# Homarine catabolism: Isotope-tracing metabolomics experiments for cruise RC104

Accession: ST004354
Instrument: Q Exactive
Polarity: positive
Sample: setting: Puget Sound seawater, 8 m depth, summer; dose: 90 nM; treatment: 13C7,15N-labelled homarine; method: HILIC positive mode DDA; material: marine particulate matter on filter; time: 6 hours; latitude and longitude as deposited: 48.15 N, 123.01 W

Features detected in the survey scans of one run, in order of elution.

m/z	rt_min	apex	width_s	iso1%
371.3264	9.40	6.5e3	30	-
448.6937	9.40	6.1e3	33	-
423.0147	9.43	5.8e4	45	12
421.0167	9.43	2.4e4	31	-
427.0107	9.43	1.7e4	45	-
281.9083	9.43	1.5e4	45	-
298.1493	9.43	1.3e4	17	-
73.5324	9.43	8.4e3	19	-
135.1015	9.43	7.9e3	73	-
311.9375	9.43	7.0e3	37	-
307.8739	9.43	6.9e3	12	-
157.1698	9.43	6.5e3	48	-
453.8189	9.43	6.3e3	37	-
136.9708	9.43	6.2e3	48	-
121.0397	9.47	3.7e4	46	-
184.0443	9.47	2.9e4	45	-
140.0211	9.47	1.9e4	127	-
116.0021	9.47	1.5e4	107	-
676.9784	9.47	1.2e4	27	-
674.9805	9.47	1.1e4	25	-
313.1430	9.47	1.1e4	103	-
128.9535	9.47	9.7e3	30	-
204.9643	9.47	9.7e3	45	-
147.0844	9.47	8.3e3	15	-
324.2165	9.47	8.1e3	63	-
202.9663	9.47	8.0e3	48	-
306.8371	9.47	7.8e3	22	-
126.0413	9.47	7.0e3	58	-
164.9812	9.47	6.5e3	9	-
197.0395	9.49	4.5e4	51	-
243.9578	9.49	2.9e4	55	-
158.1175	9.49	2.3e4	19	-
145.0970	9.49	2.2e4	110	-
288.8616	9.49	2.1e4	32	-
186.9537	9.49	1.7e4	48	-
290.8595	9.49	1.5e4	38	-
226.9461	9.49	1.3e4	19	-
286.8637	9.49	1.0e4	48	-
174.0503	9.49	8.1e3	48	-
287.8275	9.49	7.0e3	18	-
